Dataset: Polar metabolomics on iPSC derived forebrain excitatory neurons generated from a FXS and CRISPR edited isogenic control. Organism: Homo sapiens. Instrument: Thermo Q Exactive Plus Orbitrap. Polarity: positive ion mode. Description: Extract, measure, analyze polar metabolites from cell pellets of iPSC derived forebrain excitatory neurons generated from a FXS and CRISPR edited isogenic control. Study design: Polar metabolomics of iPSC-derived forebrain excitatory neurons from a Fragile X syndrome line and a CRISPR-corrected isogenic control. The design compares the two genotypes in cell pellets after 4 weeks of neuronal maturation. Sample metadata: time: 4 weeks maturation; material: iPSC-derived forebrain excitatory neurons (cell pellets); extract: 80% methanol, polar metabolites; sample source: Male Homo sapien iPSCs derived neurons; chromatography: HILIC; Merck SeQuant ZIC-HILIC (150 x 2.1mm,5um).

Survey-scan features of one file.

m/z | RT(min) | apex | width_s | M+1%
286.238 | 12.34 | 2.3e4 | 33 | -
160.133 | 12.34 | 2.1e4 | 16 | -
139.018 | 12.37 | 4.2e5 | 156 | -
96.081 | 12.37 | 2.7e5 | 83 | 8
70.066 | 12.37 | 2.5e5 | 51 | -
198.906 | 12.37 | 2.7e4 | 60 | -
398.830 | 12.37 | 2.6e4 | 7 | -
137.107 | 12.37 | 2.6e4 | 7 | -
118.099 | 12.37 | 2.4e4 | 54 | -
186.149 | 12.37 | 2.3e4 | 38 | -
430.861 | 12.37 | 1.7e4 | 16 | -
131.086 | 12.39 | 4.7e5 | 164 | -
100.112 | 12.39 | 4.2e5 | 15 | -
137.984 | 12.39 | 3.6e4 | 62 | -
170.081 | 12.39 | 3.0e4 | 19 | -
256.890 | 12.39 | 3.0e4 | 35 | -
170.129 | 12.39 | 2.3e4 | 38 | -
158.137 | 12.39 | 2.0e4 | 6 | -
382.853 | 12.39 | 2.0e4 | 13 | -
74.095 | 12.42 | 7.9e4 | 16 | -
303.921 | 12.42 | 4.9e4 | 81 | -
195.138 | 12.42 | 2.2e4 | 9 | -
190.134 | 12.42 | 1.9e4 | 15 | -
325.160 | 12.44 | 2.8e4 | 16 | -
149.071 | 12.44 | 2.7e4 | 41 | -
153.066 | 12.44 | 2.5e4 | 20 | -
176.924 | 12.44 | 2.4e4 | 25 | -
164.008 | 12.44 | 2.3e4 | 10 | -
118.073 | 12.44 | 2.0e4 | 10 | -
314.269 | 12.44 | 1.8e4 | 9 | -
146.980 | 12.46 | 3.4e5 | 26 | -
223.954 | 12.46 | 4.9e4 | 60 | -
284.889 | 12.46 | 4.2e4 | 70 | -
222.920 | 12.46 | 2.9e4 | 35 | -
166.098 | 12.46 | 2.5e4 | 39 | -
187.108 | 12.46 | 2.3e4 | 15 | -
212.165 | 12.46 | 2.0e4 | 9 | -
284.206 | 12.46 | 2.0e4 | 12 | -
84.081 | 12.49 | 3.0e5 | 6 | -
114.092 | 12.51 | 4.3e5 | 12 | -
221.186 | 12.54 | 4.7e4 | 17 | -
365.105 | 12.54 | 3.0e4 | 100 | -
164.107 | 12.54 | 2.8e4 | 16 | -
100.112 | 12.56 | 4.2e5 | 6 | -
115.123 | 12.56 | 2.4e5 | 149 | -
118.083 | 12.56 | 5.0e4 | 19 | -
120.091 | 12.56 | 4.7e4 | 48 | -
155.154 | 12.56 | 3.6e4 | 157 | -
340.884 | 12.56 | 2.8e4 | 36 | -
278.909 | 12.56 | 2.5e4 | 12 | -
509.006 | 12.56 | 2.0e4 | 13 | -
95.061 | 12.59 | 4.0e5 | 22 | -
138.068 | 12.59 | 4.8e4 | 10 | -
120.056 | 12.59 | 2.7e4 | 32 | -
200.201 | 12.59 | 2.2e4 | 19 | -
126.103 | 12.59 | 2.1e4 | 16 | -
118.091 | 12.61 | 6.2e4 | 13 | -
161.079 | 12.61 | 3.2e4 | 41 | -
387.017 | 12.61 | 2.7e4 | 9 | -
110.072 | 12.63 | 5.0e5 | 9 | -
289.041 | 12.63 | 3.2e4 | 29 | -
387.030 | 12.63 | 2.6e4 | 25 | -
135.077 | 12.66 | 2.9e4 | 57 | -
167.082 | 12.66 | 2.8e4 | 49 | -
74.118 | 12.66 | 2.2e4 | 57 | -
160.076 | 12.68 | 2.3e5 | 39 | -
137.065 | 12.68 | 1.7e5 | 10 | -
137.075 | 12.68 | 1.3e5 | 23 | -
118.091 | 12.68 | 8.0e4 | 83 | -
289.053 | 12.68 | 5.0e4 | 26 | -
346.064 | 12.68 | 3.8e4 | 12 | -
137.056 | 12.68 | 3.8e4 | 14 | -
74.091 | 12.68 | 3.2e4 | 25 | -
365.036 | 12.68 | 3.1e4 | 9 | -
202.107 | 12.68 | 2.9e4 | 54 | -
153.091 | 12.68 | 2.3e4 | 13 | -
210.108 | 12.68 | 2.3e4 | 16 | -
181.097 | 12.68 | 2.2e4 | 16 | -
170.093 | 12.68 | 1.9e4 | 10 | -
114.092 | 12.71 | 4.8e5 | 23 | -
100.112 | 12.71 | 4.4e5 | 14 | -
115.123 | 12.71 | 2.5e5 | 14 | -
366.040 | 12.71 | 2.0e5 | 14 | 14
191.077 | 12.71 | 1.0e5 | 26 | -
212.085 | 12.71 | 7.8e4 | 167 | -
148.110 | 12.71 | 4.8e4 | 19 | -
479.982 | 12.71 | 3.6e4 | 12 | -
105.074 | 12.71 | 3.1e4 | 243 | -
209.075 | 12.71 | 3.0e4 | 25 | -
194.137 | 12.71 | 2.7e4 | 94 | -
142.097 | 12.71 | 2.5e4 | 20 | -
247.178 | 12.71 | 2.2e4 | 14 | -
119.092 | 12.71 | 2.0e4 | 23 | -
304.066 | 12.73 | 4.2e5 | 12 | 14
191.103 | 12.73 | 2.3e5 | 20 | -
358.200 | 12.73 | 2.3e5 | 16 | 12
169.095 | 12.73 | 1.4e5 | 28 | -
74.095 | 12.73 | 9.1e4 | 30 | -
468.182 | 12.73 | 6.3e4 | 7 | -
139.075 | 12.73 | 5.2e4 | 33 | -
267.059 | 12.73 | 4.9e4 | 26 | -
485.999 | 12.73 | 3.9e4 | 12 | -
385.072 | 12.73 | 3.9e4 | 12 | -
137.122 | 12.73 | 2.5e4 | 19 | -
212.109 | 12.73 | 2.5e4 | 23 | -
464.003 | 12.73 | 2.0e4 | 13 | -
110.072 | 12.75 | 4.9e5 | 30 | -
95.061 | 12.75 | 4.1e5 | 10 | -
129.102 | 12.75 | 2.5e5 | 26 | -
276.071 | 12.75 | 1.5e5 | 12 | -
286.056 | 12.75 | 1.4e5 | 13 | -
555.147 | 12.75 | 1.1e5 | 12 | 33
258.061 | 12.75 | 1.0e5 | 12 | -
665.128 | 12.75 | 8.6e4 | 10 | 30
360.032 | 12.75 | 7.9e4 | 12 | -
265.139 | 12.75 | 6.7e4 | 28 | -
212.055 | 12.75 | 6.2e4 | 10 | -
464.018 | 12.75 | 6.0e4 | 17 | -
687.109 | 12.75 | 4.9e4 | 10 | -
137.086 | 12.75 | 4.6e4 | 12 | -
226.086 | 12.75 | 4.0e4 | 33 | -
458.000 | 12.75 | 3.8e4 | 10 | -
235.080 | 12.75 | 3.4e4 | 32 | -
232.169 | 12.75 | 3.3e4 | 148 | -
172.146 | 12.75 | 3.0e4 | 64 | -
442.023 | 12.75 | 3.0e4 | 12 | -
131.082 | 12.75 | 2.6e4 | 52 | -
185.184 | 12.75 | 1.8e4 | 13 | -
137.076 | 12.78 | 1.8e5 | 26 | -
194.045 | 12.78 | 6.9e4 | 13 | -
147.119 | 12.78 | 4.7e4 | 9 | -
401.050 | 12.78 | 4.2e4 | 12 | -
137.081 | 12.78 | 4.1e4 | 26 | -
177.102 | 12.78 | 3.7e4 | 42 | -
137.019 | 12.78 | 3.3e4 | 16 | -
240.050 | 12.78 | 3.0e4 | 7 | -
181.122 | 12.78 | 2.3e4 | 29 | -
170.129 | 12.78 | 2.3e4 | 12 | -
388.022 | 12.80 | 4.2e4 | 16 | -
358.233 | 12.80 | 3.5e4 | 55 | -
203.223 | 12.80 | 2.4e4 | 20 | -
154.097 | 12.80 | 2.3e4 | 16 | -
250.051 | 12.83 | 9.9e4 | 97 | -
212.087 | 12.83 | 5.6e4 | 133 | -
120.092 | 12.83 | 4.0e4 | 14 | -
283.036 | 12.83 | 3.3e4 | 19 | -
140.021 | 12.83 | 2.7e4 | 30 | -
123.081 | 12.83 | 2.7e4 | 36 | -
198.087 | 12.83 | 2.3e4 | 13 | -
83.061 | 12.85 | 2.8e5 | 67 | -
254.150 | 12.85 | 4.9e4 | 38 | -
173.128 | 12.85 | 2.7e4 | 23 | -
93.057 | 12.85 | 2.5e4 | 16 | -
311.035 | 12.85 | 2.2e4 | 9 | -
714.641 | 12.88 | 4.3e4 | 13 | -
228.170 | 12.88 | 2.3e4 | 13 | -
94.066 | 12.90 | 1.1e5 | 30 | -
714.558 | 12.90 | 5.9e4 | 19 | -
117.139 | 12.90 | 3.3e4 | 51 | -
387.018 | 12.90 | 3.1e4 | 14 | -
150.091 | 12.90 | 2.6e4 | 42 | -
123.092 | 12.90 | 2.2e4 | 12 | -
83.050 | 12.90 | 2.1e4 | 20 | -
133.086 | 12.90 | 1.8e4 | 16 | -
137.054 | 12.92 | 4.6e4 | 26 | -
324.217 | 12.92 | 3.1e4 | 64 | -
234.149 | 12.92 | 2.6e4 | 25 | -
85.051 | 12.92 | 2.4e4 | 17 | -
140.070 | 12.92 | 2.0e4 | 7 | -
119.086 | 12.95 | 1.3e5 | 228 | -
138.068 | 12.95 | 1.1e5 | 9 | -
138.077 | 12.95 | 4.4e4 | 25 | -
74.102 | 12.95 | 3.2e4 | 14 | -
241.179 | 12.95 | 3.0e4 | 42 | -
197.129 | 12.95 | 3.0e4 | 43 | -
93.045 | 12.95 | 2.6e4 | 13 | -
326.280 | 12.95 | 2.3e4 | 13 | -
171.157 | 12.95 | 2.1e4 | 9 | -
118.091 | 12.97 | 6.9e4 | 25 | -
143.118 | 12.97 | 3.5e4 | 48 | -
188.107 | 12.97 | 2.3e4 | 9 | -
276.187 | 12.97 | 1.7e4 | 10 | -
714.724 | 13.00 | 5.3e4 | 23 | -
316.961 | 13.00 | 3.4e4 | 151 | -
213.123 | 13.00 | 3.1e4 | 9 | -
185.128 | 13.00 | 2.2e4 | 10 | -
252.159 | 13.00 | 2.0e4 | 14 | -
357.934 | 13.02 | 4.6e4 | 58 | -
322.873 | 13.02 | 3.4e4 | 86 | -
200.201 | 13.02 | 2.9e4 | 16 | -
380.858 | 13.02 | 2.7e4 | 71 | -
131.082 | 13.02 | 2.2e4 | 9 | -
311.269 | 13.02 | 1.9e4 | 12 | -
86.097 | 13.04 | 4.0e5 | 45 | -
70.066 | 13.04 | 2.7e5 | 17 | -
115.123 | 13.04 | 2.5e5 | 33 | 10
221.186 | 13.04 | 3.7e4 | 38 | -
236.995 | 13.04 | 2.8e4 | 9 | -
120.972 | 13.04 | 2.6e4 | 7 | -
167.082 | 13.04 | 2.4e4 | 20 | -
129.070 | 13.04 | 2.3e4 | 25 | -
106.052 | 13.04 | 2.2e4 | 6 | -
96.081 | 13.07 | 2.5e5 | 10 | -
118.083 | 13.07 | 6.9e4 | 16 | -
81.070 | 13.07 | 2.7e4 | 38 | -
509.006 | 13.07 | 2.2e4 | 14 | -
238.180 | 13.09 | 2.4e4 | 6 | -
257.930 | 13.09 | 1.9e4 | 10 | -
135.081 | 13.12 | 3.7e4 | 219 | -
162.112 | 13.12 | 3.2e4 | 165 | -
187.108 | 13.12 | 2.7e4 | 25 | -
118.099 | 13.12 | 2.6e4 | 13 | -
203.184 | 13.12 | 2.5e4 | 28 | -
275.175 | 13.12 | 2.1e4 | 7 | -
155.107 | 13.12 | 2.0e4 | 12 | -
95.061 | 13.14 | 4.4e5 | 33 | -
175.110 | 13.14 | 1.1e5 | 22 | -
166.097 | 13.14 | 3.3e4 | 19 | -
140.071 | 13.14 | 3.3e4 | 30 | -
283.165 | 13.14 | 2.7e4 | 20 | -
123.092 | 13.17 | 2.3e4 | 10 | -
94.046 | 13.17 | 2.0e4 | 14 | -
209.154 | 13.17 | 1.8e4 | 9 | -
198.080 | 13.19 | 2.7e4 | 19 | -
204.007 | 13.19 | 2.7e4 | 32 | -
154.097 | 13.19 | 2.2e4 | 23 | -
122.060 | 13.19 | 1.8e4 | 13 | -
124.041 | 13.21 | 9.5e4 | 20 | -
157.108 | 13.21 | 7.3e4 | 23 | -
175.104 | 13.21 | 3.2e4 | 7 | -
177.126 | 13.21 | 2.7e4 | 13 | -
373.911 | 13.21 | 2.2e4 | 30 | -
114.092 | 13.24 | 5.0e5 | 17 | -
70.066 | 13.24 | 3.1e5 | 10 | -
158.092 | 13.24 | 2.8e5 | 13 | -
175.125 | 13.24 | 1.8e5 | 22 | -
175.111 | 13.24 | 1.8e5 | 23 | -
317.060 | 13.24 | 7.1e4 | 23 | -
118.082 | 13.24 | 6.9e4 | 30 | -
179.090 | 13.24 | 4.9e4 | 22 | -
175.044 | 13.24 | 3.4e4 | 14 | -
175.138 | 13.24 | 2.8e4 | 12 | -
219.109 | 13.26 | 2.0e5 | 22 | -
118.091 | 13.26 | 7.0e4 | 14 | -
295.078 | 13.26 | 4.5e4 | 19 | -
237.955 | 13.26 | 3.3e4 | 29 | -
186.944 | 13.26 | 2.8e4 | 7 | -
143.049 | 13.26 | 2.7e4 | 26 | -
197.101 | 13.29 | 3.6e5 | 23 | 8
130.098 | 13.29 | 3.3e5 | 28 | -
386.206 | 13.29 | 2.9e5 | 17 | 15
219.083 | 13.29 | 1.1e5 | 17 | -
195.138 | 13.29 | 3.9e4 | 29 | -
203.223 | 13.29 | 3.7e4 | 39 | -
333.024 | 13.29 | 3.7e4 | 12 | -
107.061 | 13.29 | 3.7e4 | 59 | -
180.138 | 13.29 | 2.4e4 | 88 | -
285.200 | 13.29 | 2.1e4 | 12 | -
234.149 | 13.29 | 2.1e4 | 22 | -
179.154 | 13.31 | 5.4e4 | 64 | -
114.103 | 13.31 | 3.7e4 | 23 | -
242.175 | 13.31 | 3.1e4 | 48 | -
106.051 | 13.31 | 2.8e4 | 32 | -
147.065 | 13.31 | 2.7e4 | 38 | -
212.165 | 13.31 | 2.2e4 | 9 | -
242.999 | 13.31 | 2.0e4 | 6 | -
176.116 | 13.33 | 3.9e5 | 25 | -
158.092 | 13.33 | 3.5e5 | 13 | -
254.092 | 13.33 | 3.4e4 | 12 | -
111.075 | 13.33 | 2.7e4 | 10 | -
238.180 | 13.33 | 2.6e4 | 39 | -
437.018 | 13.33 | 2.6e4 | 13 | -
149.071 | 13.33 | 2.6e4 | 78 | -
175.132 | 13.36 | 4.9e4 | 28 | -
127.123 | 13.36 | 3.7e4 | 78 | -
74.103 | 13.36 | 3.2e4 | 13 | -
186.112 | 13.36 | 3.1e4 | 174 | -
207.107 | 13.36 | 2.9e4 | 112 | -
131.129 | 13.36 | 2.3e4 | 20 | -
130.032 | 13.36 | 2.1e4 | 16 | -
196.133 | 13.36 | 2.1e4 | 25 | -
164.070 | 13.36 | 2.0e4 | 12 | -
177.123 | 13.38 | 1.0e5 | 23 | -
326.280 | 13.38 | 3.4e4 | 28 | -
241.179 | 13.38 | 2.9e4 | 13 | -
285.181 | 13.38 | 2.6e4 | 32 | -
240.170 | 13.38 | 2.5e4 | 12 | -
168.077 | 13.38 | 2.5e4 | 28 | -
509.007 | 13.38 | 2.2e4 | 10 | -
70.066 | 13.41 | 3.2e5 | 12 | -
235.913 | 13.41 | 6.6e4 | 54 | -
175.143 | 13.41 | 5.5e4 | 16 | -
121.076 | 13.41 | 3.7e4 | 94 | -
204.171 | 13.41 | 2.9e4 | 61 | -
118.099 | 13.41 | 2.8e4 | 13 | -
228.123 | 13.41 | 2.5e4 | 13 | -
208.144 | 13.41 | 2.0e4 | 9 | -
140.997 | 13.43 | 2.9e4 | 12 | -
277.967 | 13.43 | 2.0e4 | 9 | -
159.100 | 13.45 | 3.1e4 | 80 | -
173.129 | 13.45 | 2.0e4 | 16 | -
183.113 | 13.45 | 2.0e4 | 17 | -
203.184 | 13.48 | 2.8e4 | 14 | -
197.129 | 13.48 | 2.3e4 | 15 | -
155.107 | 13.48 | 2.2e4 | 28 | -
120.091 | 13.50 | 4.9e4 | 58 | -
113.091 | 13.50 | 4.0e4 | 61 | -
153.066 | 13.50 | 2.8e4 | 16 | -
131.082 | 13.50 | 2.6e4 | 28 | -
118.074 | 13.50 | 2.6e4 | 25 | -
124.041 | 13.53 | 1.1e5 | 61 | -
154.098 | 13.53 | 2.9e4 | 30 | -
358.233 | 13.53 | 2.8e4 | 14 | -
70.066 | 13.55 | 2.8e5 | 20 | -
169.097 | 13.55 | 2.9e4 | 48 | -
108.081 | 13.55 | 2.2e4 | 28 | -
81.070 | 13.55 | 2.1e4 | 16 | -
100.112 | 13.58 | 4.4e5 | 17 | -
115.123 | 13.58 | 2.7e5 | 68 | -
118.082 | 13.58 | 7.1e4 | 16 | -
233.915 | 13.58 | 5.8e4 | 77 | -
354.866 | 13.58 | 3.1e4 | 87 | -
137.107 | 13.58 | 2.6e4 | 39 | -
132.077 | 13.58 | 2.5e4 | 10 | -
126.103 | 13.58 | 2.2e4 | 7 | -
158.137 | 13.58 | 2.1e4 | 64 | -
147.984 | 13.60 | 5.2e4 | 49 | -
105.954 | 13.60 | 3.1e4 | 86 | -
276.975 | 13.60 | 2.5e4 | 13 | -
212.164 | 13.60 | 2.3e4 | 20 | -
212.109 | 13.60 | 1.9e4 | 16 | -
229.166 | 13.62 | 3.8e4 | 35 | -
251.070 | 13.62 | 2.8e4 | 29 | -
220.169 | 13.62 | 2.0e4 | 13 | -
149.023 | 13.65 | 3.7e5 | 306 | -
88.073 | 13.65 | 2.5e4 | 10 | -
106.051 | 13.65 | 2.1e4 | 22 | -
209.165 | 13.65 | 2.0e4 | 32 | -
118.092 | 13.67 | 5.3e4 | 13 | -
221.186 | 13.67 | 3.2e4 | 10 | -
146.154 | 13.67 | 1.6e4 | 9 | -
230.125 | 13.70 | 8.4e4 | 33 | -
167.107 | 13.70 | 2.5e4 | 41 | -
260.011 | 13.70 | 2.5e4 | 20 | -
123.092 | 13.70 | 2.4e4 | 26 | -
290.269 | 13.70 | 2.2e4 | 16 | -
148.087 | 13.72 | 2.4e4 | 41 | -
110.097 | 13.72 | 1.7e4 | 13 | -
200.201 | 13.74 | 2.1e4 | 55 | -
83.050 | 13.74 | 2.1e4 | 29 | -
100.112 | 13.77 | 4.7e5 | 7 | -
203.184 | 13.77 | 3.2e4 | 12 | -
234.149 | 13.77 | 2.1e4 | 19 | -
118.091 | 13.79 | 7.1e4 | 41 | -
137.082 | 13.79 | 2.6e4 | 10 | -
261.121 | 13.79 | 2.5e4 | 30 | -
84.056 | 13.79 | 2.0e4 | 17 | -
115.055 | 13.79 | 1.9e4 | 9 | -
382.853 | 13.79 | 1.8e4 | 17 | -
198.087 | 13.79 | 1.6e4 | 15 | -
103.956 | 13.82 | 6.2e4 | 96 | -
354.036 | 13.82 | 4.3e4 | 126 | -
239.106 | 13.82 | 2.6e4 | 9 | -
190.134 | 13.82 | 1.8e4 | 16 | -
86.097 | 13.84 | 3.8e5 | 118 | -
379.915 | 13.84 | 4.0e4 | 102 | -
74.077 | 13.84 | 2.0e4 | 22 | -
283.165 | 13.87 | 2.6e4 | 77 | -
311.269 | 13.87 | 2.1e4 | 15 | -
275.175 | 13.87 | 1.9e4 | 12 | -
149.082 | 13.87 | 1.9e4 | 16 | -
114.092 | 13.89 | 5.0e5 | 22 | -
85.051 | 13.89 | 2.2e4 | 77 | -
192.102 | 13.89 | 2.2e4 | 17 | -
129.070 | 13.89 | 2.1e4 | 16 | -
325.902 | 13.89 | 1.7e4 | 10 | -
213.123 | 13.91 | 2.4e4 | 22 | -
251.200 | 13.91 | 2.1e4 | 20 | -
100.112 | 13.94 | 4.3e5 | 12 | -
259.957 | 13.94 | 2.9e4 | 142 | -
81.070 | 13.94 | 2.6e4 | 25 | -
159.076 | 13.94 | 2.1e4 | 25 | -
228.123 | 13.94 | 2.0e4 | 22 | -
226.904 | 13.96 | 2.7e4 | 74 | -
70.066 | 13.99 | 2.4e5 | 13 | -
74.095 | 13.99 | 1.0e5 | 23 | -
529.985 | 13.99 | 3.8e4 | 167 | -
152.057 | 13.99 | 2.8e4 | 38 | -
357.933 | 13.99 | 2.4e4 | 12 | -
340.884 | 13.99 | 2.4e4 | 61 | -
118.069 | 13.99 | 2.2e4 | 15 | -
186.112 | 14.01 | 3.1e4 | 19 | -
195.138 | 14.01 | 3.0e4 | 26 | -
124.938 | 14.01 | 2.9e4 | 49 | -
182.118 | 14.01 | 2.1e4 | 25 | -
297.242 | 14.01 | 2.0e4 | 12 | -
145.986 | 14.04 | 9.4e4 | 99 | -
181.122 | 14.04 | 2.5e4 | 13 | -
276.975 | 14.04 | 2.4e4 | 16 | -
95.061 | 14.06 | 4.3e5 | 17 | -
